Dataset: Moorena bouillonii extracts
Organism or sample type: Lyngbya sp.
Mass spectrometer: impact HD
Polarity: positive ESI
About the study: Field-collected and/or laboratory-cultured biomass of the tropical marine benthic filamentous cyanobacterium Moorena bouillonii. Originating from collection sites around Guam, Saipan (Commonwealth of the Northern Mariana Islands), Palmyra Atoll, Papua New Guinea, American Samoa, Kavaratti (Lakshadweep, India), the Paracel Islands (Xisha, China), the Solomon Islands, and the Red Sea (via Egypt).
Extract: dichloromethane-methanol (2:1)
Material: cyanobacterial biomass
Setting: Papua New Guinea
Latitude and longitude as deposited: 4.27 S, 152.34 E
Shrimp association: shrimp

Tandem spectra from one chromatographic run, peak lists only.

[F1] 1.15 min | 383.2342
mz,intensity
96.996,37
169.027,342
170.031,35
211.079,33
225.093,29
233.177,28
268.157,31
281.123,66
285.069,25
309.158,999
310.160,108
311.152,36
345.165,26
365.222,47
381.209,59
381.253,35
383.235,26

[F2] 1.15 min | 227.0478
mz,intensity
65.004,11
80.018,9
92.020,38
93.028,9
104.023,9
105.020,9
108.982,15
118.026,24
123.995,312
124.999,23
125.991,17
134.990,8
148.994,90
150.001,46
167.053,10
194.065,30
195.069,14
200.036,10
227.048,999

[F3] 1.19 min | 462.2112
mz,intensity
109.073,27
135.092,29
209.174,31
241.061,26
243.036,26
299.056,27
390.257,72
426.232,999
427.237,290
428.231,280
429.231,40
459.268,25
460.301,26
462.210,361

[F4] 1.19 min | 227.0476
mz,intensity
91.023,36
92.018,74
100.083,36
108.983,34
123.995,378
124.998,35
148.995,167
154.055,33
160.932,35
194.070,50
210.020,38
227.049,999

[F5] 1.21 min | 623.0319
mz,intensity
125.966,36
269.924,43
289.932,66
290.916,40
291.928,46
329.949,37
331.945,108
333.941,38
351.951,86
353.948,49
373.957,38
393.964,214
395.961,43
413.971,140
415.967,141
455.984,174
457.978,69
475.990,210
477.985,343
478.986,36
540.004,887
541.006,96
558.016,301
623.032,999

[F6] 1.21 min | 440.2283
mz,intensity
88.044,132
102.063,131
120.075,442
354.213,561
355.214,128
356.210,155
368.227,177
369.232,80
370.223,80
372.222,586
373.227,110
374.218,112
386.238,216
387.241,70
388.239,78
390.189,644
391.192,192
392.187,499
394.185,87
404.205,357
406.204,158
408.201,999
409.203,273
410.197,630
411.203,105
422.219,514
423.217,111
424.215,345

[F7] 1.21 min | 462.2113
mz,intensity
173.075,22
275.109,24
325.137,21
390.257,93
391.260,43
426.232,999
427.236,220
428.231,318
429.233,64
462.210,354

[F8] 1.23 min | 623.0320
mz,intensity
269.924,40
289.931,58
290.915,36
291.927,38
331.945,107
333.940,38
351.951,78
353.947,45
373.957,41
393.964,199
395.962,37
413.971,134
415.967,111
455.983,191
457.979,60
475.991,206
477.986,320
540.004,870
541.007,92
558.016,302
559.017,39
623.031,999

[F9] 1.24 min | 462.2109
mz,intensity
97.035,31
131.061,26
329.152,31
388.239,25
390.254,169
424.214,25
426.233,999
427.235,241
428.227,240
429.237,27
446.210,28
462.212,332

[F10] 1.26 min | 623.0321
mz,intensity
269.924,37
289.933,59
291.927,37
331.944,94
351.952,77
353.948,44
393.965,186
395.960,37
413.971,125
415.967,116
455.983,158
457.981,53
475.990,174
477.986,315
478.982,35
540.005,828
541.007,97
558.016,253
623.032,999

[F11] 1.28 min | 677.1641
mz,intensity
121.076,62
129.971,61
166.011,63
182.008,128
184.023,532
185.028,58
193.026,129
198.041,300
200.020,362
201.051,999
202.056,73
211.036,992
213.034,68
215.069,217
238.049,75
239.033,519
403.137,88
421.094,160
422.093,46
439.109,249
440.109,59
441.115,125
449.097,61
451.096,64
453.121,78
479.094,98
641.189,69
677.166,197

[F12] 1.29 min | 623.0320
mz,intensity
125.966,35
269.925,36
289.932,57
290.916,38
291.926,37
331.945,99
333.941,37
351.952,80
373.957,35
393.964,183
395.960,36
413.971,112
415.967,116
455.983,161
457.979,58
475.991,185
477.986,313
540.004,811
541.007,101
558.015,275
623.032,999

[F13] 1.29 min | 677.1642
mz,intensity
86.066,52
129.970,77
180.028,54
182.008,93
184.024,471
193.024,187
198.040,715
199.040,107
200.019,352
201.051,727
211.036,999
212.041,73
213.036,49
215.068,512
216.071,60
221.020,52
238.050,64
239.033,471
240.037,65
403.138,112
421.100,83
435.102,65
439.114,241
440.117,53
441.113,130
453.125,84
641.190,52
677.163,218

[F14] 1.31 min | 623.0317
mz,intensity
269.924,38
289.932,54
290.917,42
291.928,35
329.948,39
331.945,107
333.941,35
351.952,73
353.947,39
373.956,34
393.964,185
395.959,34
413.971,124
415.967,123
455.983,190
457.978,51
475.990,196
477.986,304
478.985,42
540.004,853
541.006,109
558.015,271
623.032,999

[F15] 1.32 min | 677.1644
mz,intensity
86.066,78
129.970,82
180.027,64
182.007,93
184.023,315
193.024,139
198.040,759
199.039,102
200.020,360
201.051,447
211.036,999
212.039,99
215.068,531
216.071,53
238.050,88
239.035,412
240.035,53
386.112,50
403.139,100
421.093,68
422.093,51
435.103,78
437.087,47
439.112,180
441.116,99
453.121,82
641.188,62
677.164,205

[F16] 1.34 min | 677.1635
mz,intensity
86.066,67
121.075,62
129.971,88
163.996,47
166.011,52
180.026,74
182.006,125
184.023,328
193.024,103
198.040,747
199.042,123
200.020,439
201.023,46
201.051,384
211.036,999
212.039,80
215.068,490
238.050,89
239.033,447
386.111,53
403.136,115
421.093,70
435.103,65
439.115,179
441.113,119
453.121,97
641.187,53
677.164,175

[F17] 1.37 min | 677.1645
mz,intensity
86.065,101
129.970,117
171.037,65
180.027,103
182.007,118
184.023,168
193.024,214
198.040,999
199.043,133
200.020,356
201.052,160
211.037,983
212.041,63
215.068,735
238.050,81
239.033,412
386.113,57
403.141,110
405.138,57
422.092,60
435.112,67
439.117,157
441.119,103
453.123,99
599.234,64
641.185,77
643.226,60
677.164,243

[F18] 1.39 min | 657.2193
mz,intensity
86.065,132
123.092,90
129.970,75
159.072,38
180.027,109
182.006,89
193.024,156
198.040,990
199.043,133
200.020,411
211.037,939
212.040,128
215.068,999
216.071,138
221.021,50
227.066,48
238.050,63
239.034,504
246.023,58
257.044,45
415.137,129
416.145,50
419.170,78
421.170,43
435.110,139
443.135,68
453.123,116
657.216,227

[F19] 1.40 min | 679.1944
mz,intensity
86.064,39
129.970,29
180.027,33
182.010,26
193.024,31
198.041,266
200.020,105
211.036,347
215.069,271
239.034,134
401.142,28
403.140,40
431.117,33
435.108,30
439.119,56
441.114,37
453.121,47
541.186,115
542.190,29
599.234,318
600.235,138
601.237,44
635.204,52
643.224,364
644.229,140
645.226,65
677.163,59
679.200,999

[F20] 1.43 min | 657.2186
mz,intensity
86.065,85
123.091,77
129.971,47
159.070,50
180.027,84
182.007,65
193.023,101
198.040,999
199.043,128
200.020,278
211.036,871
212.039,95
213.032,43
215.068,969
216.071,101
221.021,37
229.048,54
238.049,42
239.034,421
240.036,50
257.046,39
415.140,118
419.169,121
435.111,134
443.138,80
453.121,192
454.124,55
657.216,184

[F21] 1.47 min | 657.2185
mz,intensity
86.066,96
123.091,61
129.970,43
159.071,39
180.026,60
182.009,96
193.024,126
198.040,999
199.043,94
200.020,259
211.036,795
212.040,77
215.068,833
216.070,81
217.063,37
221.022,46
239.033,349
327.175,40
415.138,99
417.138,44
419.170,53
421.171,31
435.109,139
436.118,31
443.132,121
453.122,174
454.120,52
657.216,162

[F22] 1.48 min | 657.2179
mz,intensity
86.066,100
123.090,46
129.971,44
154.045,42
159.073,39
180.027,73
182.007,85
193.025,116
198.040,999
199.042,95
200.020,261
201.025,47
211.037,793
212.040,106
215.068,918
216.071,111
217.066,51
221.024,42
238.050,56
239.033,394
240.036,58
415.137,76
419.168,68
435.109,97
443.134,58
453.122,190
655.199,62
657.214,136

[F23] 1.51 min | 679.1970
mz,intensity
361.067,22
377.063,22
401.143,23
415.117,24
417.100,24
431.113,96
432.114,29
435.106,53
475.104,32
541.186,60
575.152,88
576.156,30
577.150,46
599.233,198
600.234,76
601.232,31
633.196,307
634.196,111
635.192,138
636.192,45
637.199,21
643.223,219
644.227,70
645.225,27
677.185,999
679.193,807

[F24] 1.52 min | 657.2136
mz,intensity
86.065,140
121.075,63
129.971,49
154.047,50
180.028,102
182.008,113
193.024,143
198.040,999
199.043,113
200.020,291
211.037,816
212.039,114
213.035,36
215.068,845
216.071,96
217.066,44
238.052,53
239.033,391
240.037,64
413.124,52
415.126,49
417.153,47
435.110,103
441.118,40
453.121,154
454.124,36
655.203,124
657.204,75

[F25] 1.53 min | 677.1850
mz,intensity
198.041,22
211.035,17
215.068,22
233.022,12
361.066,21
377.062,27
415.117,22
417.099,23
431.113,94
432.115,23
435.107,57
436.110,14
437.107,15
475.107,29
541.189,25
575.153,116
576.153,32
577.150,58
578.152,17
599.231,103
600.237,24
601.236,12
633.195,337
634.198,101
635.192,138
636.201,49
643.223,74
677.185,999

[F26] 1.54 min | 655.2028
mz,intensity
86.066,113
121.075,74
129.971,81
154.047,43
157.056,48
163.995,38
180.028,78
182.007,93
193.024,144
198.040,999
199.042,103
200.020,233
211.037,872
212.040,90
215.068,938
216.071,109
217.063,42
221.024,42
238.049,47
239.034,372
413.120,97
415.122,39
417.153,52
435.112,122
441.119,62
453.124,154
454.125,44
655.200,151

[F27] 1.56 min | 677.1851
mz,intensity
197.019,14
198.041,42
211.037,20
215.068,45
361.071,24
377.064,19
415.119,23
417.097,17
431.115,84
432.117,18
435.108,40
436.116,14
437.103,22
475.104,26
541.186,13
575.151,100
576.153,30
577.152,34
578.146,16
599.231,20
619.147,13
633.195,324
634.196,96
635.193,131
636.196,36
637.192,17
643.228,28
677.185,999

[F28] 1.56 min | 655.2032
mz,intensity
86.065,107
121.075,95
129.970,44
180.028,93
182.008,79
193.024,174
198.040,939
199.043,112
200.020,267
211.036,999
212.039,84
213.035,42
215.068,956
216.070,62
229.048,44
238.051,68
239.034,393
240.037,42
257.045,56
413.123,76
415.129,37
417.156,79
419.158,36
435.111,112
441.118,59
453.120,144
454.121,48
655.201,127

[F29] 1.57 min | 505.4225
mz,intensity
81.038,103
95.055,108
97.074,92
109.074,187
121.074,77
123.090,126
133.081,59
135.092,94
145.078,63
149.109,67
165.106,72
165.143,67
175.128,70
177.110,85
195.119,57
209.135,98
246.026,62
251.187,57
265.204,144
279.225,105
293.236,98
309.163,84
341.133,96
349.303,130
377.333,125
435.342,79
487.416,190
505.423,999

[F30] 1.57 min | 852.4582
mz,intensity
213.143,57
291.155,47
309.162,233
310.166,58
315.181,136
327.176,299
328.177,99
345.186,97
506.260,53
543.369,58
561.384,81
579.392,143
580.397,59
595.312,111
609.268,94
610.267,51
677.187,55
698.327,89
749.445,419
750.449,168
751.462,57
804.489,89
806.479,64
807.477,45
849.482,64
850.444,90
850.508,64
852.463,999

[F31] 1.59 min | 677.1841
mz,intensity
193.025,18
197.019,20
198.040,120
199.043,29
200.020,24
211.037,76
215.068,85
239.034,25
361.067,26
377.062,17
403.139,23
415.119,24
417.097,31
431.114,72
432.121,26
435.107,70
437.104,26
439.115,16
453.120,20
475.107,29
575.150,109
576.154,30
577.151,43
633.195,315
634.195,100
635.194,155
636.195,50
677.186,999

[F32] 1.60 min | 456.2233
mz,intensity
88.046,133
102.062,171
114.028,305
116.044,113
120.076,516
121.076,103
146.058,480
184.078,999
185.083,115
186.093,281
198.095,388
318.232,213
334.231,316
354.211,889
355.217,140
356.209,203
368.228,243
370.207,997
371.213,128
372.204,295
384.221,216
385.230,101
386.237,130
388.238,112
390.190,240
392.186,236
422.218,135
424.216,362

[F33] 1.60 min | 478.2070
mz,intensity
110.029,28
111.014,47
142.060,30
164.045,55
166.063,334
167.067,36
168.044,44
180.078,24
182.059,91
186.093,25
196.078,35
197.085,28
226.091,37
238.090,999
239.092,113
252.106,24
320.173,23
370.226,30
388.238,114
389.243,50
390.251,34
394.204,32
406.250,49
424.217,71
426.233,32
442.230,105
443.229,26
444.223,26

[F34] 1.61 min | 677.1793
mz,intensity
86.065,61
107.057,34
129.971,47
180.028,44
182.007,57
193.025,71
198.041,691
199.043,96
200.019,193
211.036,476
212.040,46
215.068,453
216.071,55
238.050,43
239.034,215
403.139,75
431.113,78
435.106,92
439.114,98
441.114,44
453.122,63
575.153,127
577.148,48
633.194,307
634.200,101
635.193,153
641.187,42
677.184,999

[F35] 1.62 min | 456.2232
mz,intensity
88.046,128
102.063,59
114.028,280
120.076,331
146.058,400
184.078,999
185.080,93
186.094,99
198.094,337
318.233,58
334.228,120
354.211,636
355.213,117
356.210,170
368.227,188
369.231,56
370.208,359
371.212,91
372.205,126
384.222,118
386.229,66
388.232,69
390.190,149
392.189,120
404.204,56
406.203,66
422.214,168
424.215,194

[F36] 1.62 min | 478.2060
mz,intensity
164.047,28
166.063,172
182.059,68
238.090,999
239.094,128
334.192,22
388.237,65
389.238,21
390.253,41
394.200,35
406.207,21
406.250,30
424.215,76
425.221,30
426.227,33
442.227,87
443.231,30
444.227,23

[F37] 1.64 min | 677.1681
mz,intensity
86.065,107
107.058,46
129.971,67
171.037,50
180.028,98
182.008,83
193.024,123
198.040,999
199.043,132
200.019,267
211.037,690
212.040,75
215.068,630
216.071,60
227.070,37
238.048,44
239.034,256
386.115,66
403.138,141
405.136,35
435.106,95
437.088,36
439.119,106
441.115,68
453.121,109
633.196,70
641.185,56
677.177,312

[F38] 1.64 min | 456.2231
mz,intensity
70.031,87
88.045,121
102.063,126
114.028,446
120.076,368
142.062,74
146.058,475
170.060,69
184.077,999
185.082,88
186.093,129
198.094,296
318.230,65
334.229,107
354.211,806
355.215,175
356.208,218
368.228,238
370.208,492
371.211,111
372.207,129
384.224,131
390.190,251
392.187,164
404.205,128
406.196,74
422.216,178
424.215,299

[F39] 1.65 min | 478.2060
mz,intensity
110.030,22
111.014,55
136.047,21
142.060,24
164.048,43
166.062,338
167.066,29
180.079,21
182.059,108
196.075,20
197.083,25
226.089,48
238.090,999
239.093,109
266.123,25
334.189,21
370.224,22
388.238,112
389.241,28
390.258,27
406.251,25
424.216,99
425.221,23
426.215,42
442.228,83
444.226,35

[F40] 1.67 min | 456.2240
mz,intensity
88.045,143
102.063,148
114.028,317
116.044,91
120.076,504
146.058,379
184.078,690
186.093,252
198.094,240
334.230,115
354.211,999
355.215,209
356.208,266
368.227,309
369.232,88
370.208,796
371.212,200
372.205,278
384.223,195
385.227,78
386.230,111
388.237,82
390.189,302
392.187,176
404.206,105
406.198,85
422.215,181
424.215,272

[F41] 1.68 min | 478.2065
mz,intensity
110.008,31
110.030,61
111.014,116
136.049,32
164.046,81
166.063,895
167.067,61
180.079,47
182.059,207
196.077,33
197.081,47
226.089,63
238.090,999
239.094,133
266.122,40
370.224,44
388.240,173
389.240,28
390.252,47
394.205,58
406.206,35
406.249,35
424.215,194
425.220,39
426.217,68
442.227,173
443.227,32
444.225,57

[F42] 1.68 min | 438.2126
mz,intensity
88.045,70
95.056,36
102.065,33
111.016,100
116.042,48
120.076,404
149.070,32
186.093,293
187.096,54
198.094,35
200.110,40
257.092,41
275.104,107
334.232,98
354.208,68
370.207,999
371.211,171
372.203,273
384.222,349
385.227,88
386.222,67
402.232,113
404.235,60
406.187,190
408.188,124
420.200,67
422.200,53
438.212,269

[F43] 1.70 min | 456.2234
mz,intensity
88.045,133
102.063,120
114.028,384
116.044,95
120.076,540
146.058,322
184.077,782
186.093,214
198.095,276
273.066,111
334.228,112
354.211,999
355.214,207
356.209,259
368.227,253
369.231,100
370.208,725
371.211,151
372.204,202
384.225,229
386.233,89
390.189,378
391.193,77
392.186,203
404.204,99
406.199,88
422.216,184
424.214,203

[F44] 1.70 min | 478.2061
mz,intensity
111.014,59
142.059,39
152.045,25
164.048,64
166.062,570
167.070,42
180.080,29
182.059,133
196.076,35
197.084,40
226.090,39
229.076,23
238.090,999
239.093,113
240.097,22
266.124,32
280.138,29
388.238,108
390.252,31
394.203,26
406.206,25
424.217,130
425.219,29
426.220,32
442.227,107
444.226,44

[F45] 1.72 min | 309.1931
mz,intensity
81.039,108
93.041,55
95.057,271
97.073,45
98.066,83
105.041,53
107.058,80
109.074,52
119.061,60
121.036,131
123.093,48
173.112,51
182.135,131
196.151,52
217.057,67
233.176,87
235.114,473
239.084,47
245.092,85
250.203,721
251.189,54
251.203,68
257.091,87
268.214,999
269.219,199
275.105,98
292.215,57
307.147,129

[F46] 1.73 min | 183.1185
mz,intensity
65.004,76
67.020,153
68.023,43
69.037,98
71.018,65
79.022,562
80.026,47
81.038,999
82.041,72
85.033,148
91.024,314
93.040,244
94.046,46
95.055,327
96.061,41
97.036,113
103.026,43
105.042,404
106.045,78
107.058,68
119.058,334
121.075,80
123.053,94
123.092,126
145.077,46
147.093,150
153.000,59
165.104,68

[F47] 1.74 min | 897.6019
mz,intensity
239.081,235
240.083,31
245.092,39
257.092,532
258.095,70
263.104,31
271.108,28
275.104,999
276.107,122
277.109,21
289.121,42
307.148,194
308.150,34
325.159,645
326.163,107
331.173,50
341.153,48
343.171,813
344.174,149
345.176,22
361.182,53
399.236,21
427.232,25
439.231,65
507.296,66
575.358,21
611.381,33

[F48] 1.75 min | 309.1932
mz,intensity
67.020,47
79.022,48
81.038,69
93.038,79
95.056,119
98.068,43
105.042,43
107.058,60
109.074,73
121.037,65
133.076,41
135.092,64
147.092,32
159.095,32
168.118,97
182.135,96
233.173,94
235.114,357
239.081,37
245.091,34
250.202,554
251.203,95
257.094,56
268.214,999
269.217,151
275.104,77
292.217,36
307.147,88

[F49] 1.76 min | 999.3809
mz,intensity
677.186,336
678.188,111
679.184,135
680.186,39
713.163,999
714.165,353
715.160,735
716.163,225
717.158,128
718.160,28

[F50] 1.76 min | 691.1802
mz,intensity
86.065,107
121.075,57
129.971,50
180.028,96
182.007,84
193.025,138
198.040,965
199.042,109
200.020,227
211.037,787
212.039,84
215.068,999
216.071,104
238.050,53
239.034,407
240.037,48
417.155,60
435.111,154
436.111,50
449.102,85
451.099,52
453.125,295
454.128,61
455.129,80
477.097,71
479.095,48
655.203,55
691.179,235

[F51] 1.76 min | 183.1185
mz,intensity
65.005,97
67.020,216
69.037,52
71.016,64
77.006,72
79.022,976
81.038,999
82.043,52
85.034,251
91.023,595
93.040,304
94.044,48
95.056,722
97.035,149
103.027,72
105.041,596
106.046,126
107.057,49
109.038,57
109.073,65
117.043,94
119.059,490
120.065,68
121.076,300
123.090,130
145.079,74
147.094,171
165.107,84
